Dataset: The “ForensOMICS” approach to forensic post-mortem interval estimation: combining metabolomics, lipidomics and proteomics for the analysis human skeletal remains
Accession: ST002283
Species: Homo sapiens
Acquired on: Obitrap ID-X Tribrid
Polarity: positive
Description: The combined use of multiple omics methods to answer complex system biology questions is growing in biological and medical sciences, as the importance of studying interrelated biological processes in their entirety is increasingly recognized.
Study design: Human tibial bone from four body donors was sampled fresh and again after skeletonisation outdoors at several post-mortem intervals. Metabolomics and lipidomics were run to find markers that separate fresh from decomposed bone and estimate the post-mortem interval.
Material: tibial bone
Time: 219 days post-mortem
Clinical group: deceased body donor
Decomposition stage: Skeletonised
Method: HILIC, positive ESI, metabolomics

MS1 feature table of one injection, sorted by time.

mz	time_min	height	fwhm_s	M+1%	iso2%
562.8851	2.46	8.5e4	3	-	-
123.1163	2.46	6.9e4	7	-	-
551.8783	2.46	4.9e4	3	-	-
608.0957	2.46	4.0e4	9	-	-
732.4584	2.46	4.0e4	6	-	-
768.5228	2.47	2.1e5	6	95	-
340.1958	2.47	1.9e5	4	-	-
596.5080	2.47	1.3e5	37	-	-
592.1575	2.47	1.1e5	5	-	-
783.1976	2.47	1.1e5	6	168	-
563.1365	2.47	1.0e5	3	-	-
574.3942	2.47	7.9e4	3	-	-
797.8728	2.47	7.4e4	5	133	-
793.0621	2.47	6.8e4	17	-	-
722.5080	2.47	6.4e4	20	-	-
602.9130	2.47	6.2e4	5	115	-
443.2319	2.47	5.9e4	6	-	-
538.3438	2.47	5.2e4	5	-	-
555.8537	2.47	5.2e4	9	-	-
511.8279	2.47	5.1e4	11	-	-
207.1848	2.47	4.9e4	5	-	-
308.2209	2.47	4.7e4	2	-	-
584.4713	2.47	4.6e4	5	-	-
408.3677	2.47	4.4e4	13	-	-
710.4473	2.47	4.3e4	9	-	-
471.7948	2.47	4.2e4	12	-	-
479.6425	2.47	4.0e4	6	-	-
779.0463	2.47	3.7e4	10	-	-
226.1582	2.48	1.2e5	6	-	-
603.1641	2.48	9.4e4	5	-	-
573.8924	2.48	5.3e4	5	-	-
624.9555	2.48	5.2e4	11	-	-
798.8764	2.48	4.6e4	3	-	-
759.1786	2.49	9.3e4	6	146	-
483.8770	2.49	9.0e4	24	-	-
574.1429	2.49	7.0e4	5	-	-
611.0516	2.49	5.2e4	13	96	-
567.6945	2.49	4.8e4	9	-	-
124.0864	2.49	4.2e4	17	-	-
613.9198	2.49	4.1e4	5	89	-
585.1493	2.50	8.6e4	4	-	-
585.3998	2.50	6.1e4	3	-	-
841.5215	2.50	5.5e4	13	-	-
279.1846	2.50	5.4e4	4	-	-
596.1568	2.50	5.2e4	5	-	-
459.2844	2.50	5.0e4	6	-	-
464.4298	2.50	5.0e4	14	-	-
201.0725	2.50	4.2e4	4	-	-
209.1376	2.51	2.3e5	6	-	-
264.1486	2.51	1.6e5	5	-	-
324.2005	2.51	1.1e5	3	-	-
231.1194	2.51	7.7e4	6	-	-
773.8541	2.51	6.7e4	5	149	-
481.2978	2.51	6.6e4	4	-	-
540.4455	2.51	6.5e4	19	-	-
819.5090	2.51	5.3e4	13	-	-
243.1846	2.51	5.0e4	4	-	-
597.5115	2.51	4.0e4	6	-	-
139.1224	2.51	3.8e4	10	-	-
505.8900	2.52	2.5e5	24	-	-
948.7168	2.52	2.1e5	12	-	-
563.4015	2.52	1.9e5	11	-	-
860.6642	2.52	1.8e5	24	-	-
876.6588	2.52	1.4e5	38	-	-
721.5047	2.52	1.2e5	8	-	-
920.6853	2.52	1.1e5	9	-	-
512.4144	2.52	7.0e4	22	-	-
496.4197	2.52	6.5e4	20	-	-
812.5487	2.52	6.4e4	4	93	-
709.5135	2.52	5.4e4	5	-	-
305.1560	2.52	5.2e4	5	-	-
953.6469	2.52	5.2e4	4	-	-
208.0961	2.52	5.2e4	3	-	-
848.5127	2.52	4.9e4	16	-	-
646.9687	2.52	4.9e4	9	-	-
866.5974	2.52	4.9e4	5	-	-
108.0552	2.52	4.3e4	5	-	-
519.0411	2.52	4.3e4	9	80	-
644.4073	2.52	4.0e4	6	-	-
638.9711	2.53	1.1e5	18	-	-
173.4586	2.53	8.7e4	4	-	-
468.3884	2.53	7.7e4	33	-	-
837.0883	2.53	6.3e4	6	-	-
503.3108	2.53	6.1e4	2	-	-
327.3806	2.53	6.0e4	13	-	-
372.2223	2.53	5.4e4	3	-	-
328.1955	2.53	5.1e4	2	-	-
859.1012	2.53	4.6e4	6	-	-
641.5378	2.53	4.5e4	6	-	-
215.1747	2.53	4.3e4	5	-	-
483.4075	2.53	3.6e4	5	-	-
238.1642	2.54	1.5e5	3	-	-
243.1196	2.55	7.7e4	3	-	-
443.3393	2.55	5.2e4	6	-	-
789.6110	2.55	4.9e4	13	-	-
732.4579	2.55	4.0e4	5	-	-
625.7267	2.55	3.6e4	6	-	-
263.1316	2.56	8.7e4	8	-	-
508.4558	2.56	7.5e4	21	-	-
547.3373	2.56	5.1e4	3	-	-
681.1380	2.56	3.8e4	3	-	-
525.3235	2.56	6.6e4	3	-	-
569.3496	2.56	6.3e4	2	-	-
184.9849	2.56	4.7e4	14	-	-
312.2008	2.57	8.1e4	3	-	-
613.3755	2.57	6.3e4	2	-	-
304.2990	2.58	1.8e5	9	29	-
253.1638	2.58	8.1e4	3	-	-
250.1066	2.59	2.3e5	3	-	-
172.0963	2.59	1.2e5	5	-	-
271.1645	2.59	1.0e5	2	-	-
245.1125	2.60	2.6e5	3	-	-
474.2899	2.60	1.8e5	3	-	-
269.1488	2.60	1.8e5	3	-	-
198.1119	2.60	1.7e5	4	-	-
239.1381	2.60	1.5e5	4	-	-
430.2639	2.60	1.5e5	9	-	-
264.0647	2.60	1.5e5	3	-	-
186.2211	2.60	1.4e5	3	-	-
196.0962	2.60	1.4e5	2	-	-
154.0858	2.60	1.3e5	5	-	-
312.1543	2.60	1.3e5	3	-	-
121.9657	2.60	1.3e5	4	-	-
402.2335	2.60	1.2e5	2	-	-
232.0962	2.60	1.2e5	4	-	-
355.1967	2.60	1.2e5	2	-	-
366.1633	2.60	1.2e5	4	-	-
386.2383	2.60	1.1e5	4	-	-
103.9552	2.60	1.1e5	4	-	-
241.1176	2.60	1.1e5	4	-	-
242.1743	2.60	1.0e5	2	-	-
446.2585	2.60	9.9e4	2	-	-
224.1024	2.60	9.8e4	2	-	-
247.1069	2.60	9.6e4	4	-	-
257.1488	2.60	9.3e4	3	-	-
222.1119	2.60	9.1e4	3	-	-
233.0913	2.60	8.7e4	4	-	-
261.1226	2.60	8.6e4	7	-	-
168.0761	2.60	8.5e4	6	-	-
330.2015	2.60	8.1e4	2	-	-
186.1119	2.60	7.8e4	3	-	-
123.9640	2.60	7.8e4	5	-	-
255.1333	2.60	7.7e4	3	-	-
188.0700	2.60	7.7e4	3	-	-
271.1278	2.60	7.6e4	4	-	-
282.1439	2.60	7.3e4	5	-	-
488.3058	2.60	7.3e4	9	-	-
235.1171	2.60	7.2e4	2	-	-
187.1435	2.60	7.0e4	2	-	-
284.1595	2.60	6.8e4	5	-	-
212.1276	2.60	6.8e4	3	-	-
253.1172	2.60	6.4e4	4	-	-
167.1174	2.60	6.3e4	2	-	-
297.1542	2.60	6.3e4	6	-	-
191.0909	2.60	6.1e4	3	-	-
358.2067	2.60	6.0e4	2	-	-
156.1014	2.60	5.3e4	4	-	-
400.2544	2.60	5.2e4	3	-	-
309.2053	2.60	4.0e4	3	-	-
211.1071	2.61	2.7e5	4	-	-
128.0702	2.61	2.6e5	3	-	-
340.2838	2.61	2.4e5	3	-	-
286.1390	2.61	2.4e5	3	-	-
244.1284	2.61	2.2e5	2	-	-
328.2322	2.61	2.1e5	2	-	-
227.1383	2.61	2.0e5	4	-	-
212.1426	2.61	1.9e5	3	-	-
225.1227	2.61	1.8e5	4	-	-
197.0915	2.61	1.8e5	4	-	-
272.2575	2.61	1.7e5	3	-	-
199.1071	2.61	1.7e5	3	-	-
223.1070	2.61	1.5e5	5	-	-
229.1176	2.61	1.5e5	4	-	-
184.0963	2.61	1.5e5	4	-	-
267.1696	2.61	1.5e5	2	-	-
149.0705	2.61	1.3e5	4	-	-
160.0963	2.61	1.3e5	3	-	-
267.0944	2.61	1.3e5	4	-	-
562.3414	2.61	1.2e5	6	-	-
518.3158	2.61	1.1e5	4	-	-
100.0753	2.61	1.0e5	3	-	-
266.1106	2.61	9.9e4	3	-	-
211.1435	2.61	9.3e4	2	-	-
606.3681	2.61	9.0e4	5	-	-
351.2160	2.61	8.8e4	2	-	-
253.1538	2.61	8.7e4	5	-	-
394.3519	2.61	8.3e4	19	-	-
181.0966	2.61	8.2e4	3	-	-
193.0967	2.61	7.7e4	3	-	-
196.1074	2.61	7.6e4	8	-	-
151.0861	2.61	7.5e4	5	-	-
235.1069	2.61	7.5e4	3	-	-
244.2052	2.61	7.3e4	3	-	-
270.1440	2.61	7.3e4	3	-	-
213.1228	2.61	7.2e4	4	-	-
194.0918	2.61	7.2e4	6	-	-
178.0857	2.61	7.1e4	6	-	-
237.1227	2.61	7.1e4	4	-	-
191.0810	2.61	6.9e4	4	-	-
221.0913	2.61	6.7e4	4	-	-
205.0966	2.61	6.5e4	3	-	-
251.1844	2.61	5.6e4	28	-	-
194.0806	2.61	5.6e4	10	-	-
110.0597	2.61	5.5e4	3	-	-
124.0753	2.61	5.3e4	6	-	-
210.1118	2.61	5.2e4	5	-	-
238.1179	2.61	5.2e4	5	-	-
216.1012	2.61	5.1e4	8	-	-
168.1015	2.61	4.5e4	2	-	-
357.3469	2.62	2.8e5	3	-	-
152.0701	2.62	2.4e5	6	-	-
200.2367	2.62	1.7e5	4	-	-
177.1017	2.62	1.7e5	3	-	-
358.1308	2.62	1.3e5	3	-	-
209.0915	2.62	8.7e4	3	-	-
182.0807	2.62	6.3e4	3	-	-
142.0858	2.62	5.7e4	4	-	-
167.0811	2.62	5.4e4	4	-	-
226.1180	2.62	5.0e4	5	-	-
140.0701	2.62	4.4e4	4	-	-
481.2608	2.63	2.4e5	3	-	-
317.2577	2.63	2.2e5	3	-	-
150.0544	2.63	1.8e5	4	-	-
111.0549	2.63	1.7e5	3	-	-
525.2868	2.63	1.5e5	2	-	-
318.2992	2.63	1.4e5	3	-	-
380.1965	2.63	1.3e5	3	-	-
409.1830	2.63	1.1e5	5	-	-
654.4153	2.63	1.1e5	5	-	-
141.0654	2.63	1.0e5	2	-	-
265.1154	2.63	1.0e5	6	-	-
139.0861	2.63	9.9e4	4	-	-
279.0756	2.63	9.5e4	2	-	-
329.3152	2.63	9.3e4	3	-	-
453.2086	2.63	9.0e4	5	-	-
459.2796	2.63	7.7e4	3	-	-
219.1737	2.63	6.9e4	6	-	-
250.1177	2.63	6.0e4	5	-	-
137.0705	2.63	5.7e4	7	-	-
173.4606	2.64	2.3e5	5	-	-
256.1747	2.64	1.9e5	4	-	-
233.0778	2.64	1.1e5	3	-	-
404.1307	2.64	9.9e4	3	-	-
174.1119	2.64	7.2e4	6	-	-
181.1693	2.64	6.4e4	3	-	-
296.1747	2.65	2.0e5	3	-	-
157.1694	2.65	1.7e5	3	-	-
241.1457	2.65	1.2e5	3	-	-
107.0699	2.65	9.9e4	4	-	-
206.0917	2.65	6.9e4	4	-	-
171.1123	2.65	6.9e4	4	-	-
308.2210	2.65	6.9e4	3	-	-
309.2259	2.65	6.0e4	10	-	-
146.0595	2.66	3.0e5	3	-	-
370.7351	2.66	2.5e5	3	-	-
169.1694	2.66	9.4e4	3	-	-
203.1536	2.66	6.8e4	3	-	-
135.0548	2.66	6.1e4	3	-	-
170.1168	2.66	5.2e4	2	-	-
316.1857	2.66	5.0e4	3	-	-
712.0047	2.67	2.8e5	28	25	-
772.6121	2.67	2.0e5	6	-	-
164.1428	2.67	1.8e5	4	-	-
568.7331	2.67	1.2e5	6	-	-
610.3890	2.67	1.1e5	5	-	-
607.7620	2.67	1.0e5	13	-	-
295.1796	2.67	9.3e4	3	-	-
793.0618	2.67	7.2e4	15	-	-
230.2471	2.67	6.9e4	5	-	-
594.9451	2.67	6.6e4	13	-	-
637.1129	2.67	5.9e4	7	-	-
650.3936	2.67	5.4e4	8	-	-
642.1105	2.67	5.1e4	7	-	-
872.5396	2.68	2.6e5	4	-	-
274.2732	2.68	2.5e5	4	-	-
392.7484	2.68	2.4e5	5	-	-
572.4304	2.68	2.0e5	17	-	-
835.5836	2.68	1.9e5	14	-	-
311.1681	2.68	1.7e5	4	-	-
414.7611	2.68	1.6e5	4	-	-
315.2055	2.68	1.2e5	4	-	-
436.7741	2.68	1.2e5	4	-	-
640.7364	2.68	1.0e5	4	-	-
822.0698	2.68	1.0e5	20	-	-
143.0810	2.68	1.0e5	3	-	-
281.2214	2.68	8.6e4	6	-	-
458.7874	2.68	8.3e4	4	-	-
229.1540	2.68	7.1e4	8	-	-
842.5241	2.68	6.4e4	4	-	-
512.4141	2.68	6.3e4	12	-	-
298.2731	2.68	5.8e4	6	-	-
572.9316	2.68	4.5e4	10	-	-
665.7944	2.68	4.4e4	12	-	-
167.1537	2.69	1.3e5	4	-	-
342.2115	2.69	7.6e4	8	-	-
301.1859	2.69	6.7e4	4	-	-
754.9744	2.69	3.8e4	3	-	-
583.7427	2.69	3.6e4	5	-	-
179.1537	2.70	2.9e5	6	-	-
916.5654	2.70	2.9e5	4	30	-
329.1637	2.70	1.5e5	3	-	-
237.1379	2.70	1.4e5	3	-	-
264.1312	2.70	9.3e4	4	-	-
277.1902	2.70	8.9e4	5	-	-
694.4204	2.70	7.6e4	6	-	-
690.9942	2.70	6.9e4	15	-	-
757.0332	2.70	5.2e4	9	-	-
177.1381	2.70	5.1e4	9	-	-
213.1380	2.70	4.7e4	6	-	-
945.6493	2.70	4.4e4	12	100	-
235.1798	2.70	3.9e4	4	-	-
327.3804	2.70	3.6e4	4	-	-
778.0432	2.71	2.3e5	6	-	-
960.5920	2.71	1.9e5	4	42	-
148.0864	2.71	1.6e5	4	-	-
300.1544	2.71	1.4e5	4	-	-
526.4299	2.71	1.2e5	14	-	-
252.1488	2.71	1.0e5	3	-	-
189.0518	2.71	1.0e5	4	-	-
267.2058	2.71	9.5e4	8	-	-
298.1388	2.71	9.4e4	8	-	-
902.1244	2.71	8.8e4	15	-	-
358.2070	2.71	6.5e4	8	-	-
685.5631	2.71	6.2e4	4	-	-
138.0658	2.71	4.1e4	8	-	-
627.1001	2.71	3.7e4	4	-	-
182.1897	2.72	2.7e5	3	-	-
223.1798	2.72	1.7e5	4	-	-
297.2275	2.72	1.3e5	3	-	-
832.6333	2.72	1.3e5	7	-	-
189.1381	2.72	1.3e5	4	-	-
660.9845	2.72	1.1e5	6	-	-
843.5801	2.72	1.0e5	8	-	-
314.2680	2.72	9.8e4	4	-	-
198.1271	2.72	9.4e4	7	-	-
920.6849	2.72	9.3e4	19	-	-
298.2368	2.72	7.3e4	2	-	-
452.3938	2.72	6.7e4	15	-	-
822.5708	2.72	6.2e4	8	-	-
907.5610	2.72	5.7e4	10	-	-
110.0596	2.73	7.9e4	5	-	-
144.0650	2.73	6.7e4	3	-	-
651.1191	2.73	6.7e4	6	-	-
197.1642	2.73	4.6e4	7	-	-
123.0548	2.74	2.1e5	4	-	-
352.1472	2.74	6.5e4	5	-	-
280.1898	2.74	5.7e4	4	-	-
453.7845	2.74	5.2e4	10	-	-
469.8615	2.74	5.0e4	10	-	-
140.0701	2.74	4.4e4	5	-	-
330.1650	2.75	1.8e5	4	-	-
153.1381	2.75	1.5e5	10	-	-
255.1330	2.75	1.1e5	4	-	-
313.0880	2.75	7.4e4	2	-	-
228.1376	2.75	7.3e4	2	-	-
212.1175	2.75	7.2e4	3	-	-
865.5937	2.75	6.2e4	9	-	-
181.0965	2.75	4.1e4	5	-	-
170.9692	2.76	1.3e5	5	-	-
215.0477	2.76	1.3e5	3	-	-
270.1439	2.76	1.1e5	3	-	-
216.1951	2.76	6.2e4	3	-	-
246.2419	2.76	5.0e4	3	-	-
116.0701	2.76	3.6e4	12	-	-
298.1540	2.77	2.9e5	3	-	-
272.2574	2.77	2.1e5	3	-	-
318.9494	2.77	9.1e4	4	-	-
666.4670	2.77	5.9e4	8	-	-
377.3257	2.77	5.3e4	5	-	-
443.3394	2.77	4.2e4	6	-	-
153.1017	2.77	4.2e4	2	-	-
418.3673	2.78	2.4e5	4	40	-
252.1585	2.78	2.2e5	3	-	-
227.1382	2.78	1.7e5	8	-	-
274.1177	2.78	1.3e5	3	-	-
964.7112	2.78	1.0e5	27	-	-
355.2582	2.78	7.9e4	5	-	-
183.0758	2.78	7.2e4	5	-	-
496.4197	2.78	5.7e4	13	-	-
539.7166	2.78	5.6e4	6	-	-
424.3625	2.78	5.2e4	17	-	-
173.0914	2.78	5.0e4	3	-	-
128.0701	2.78	5.0e4	5	-	-
199.1070	2.78	4.9e4	5	-	-
149.0955	2.78	4.8e4	4	-	-
537.5339	2.78	4.8e4	8	-	-
222.1117	2.78	4.5e4	3	-	-
166.1221	2.78	4.1e4	4	-	-
178.1333	2.79	1.8e5	4	-	-
227.1494	2.79	9.2e4	3	-	-
167.1061	2.79	9.0e4	7	-	-
431.3107	2.79	6.8e4	4	-	-
184.1689	2.79	6.6e4	4	-	-
153.0653	2.79	6.4e4	5	-	-
250.1794	2.79	5.2e4	4	-	-
254.1127	2.79	5.1e4	4	-	-
444.2801	2.79	5.1e4	10	-	-
614.4816	2.79	4.2e4	14	-	-
227.1746	2.80	2.9e5	5	20	-
195.1485	2.80	1.7e5	4	-	-
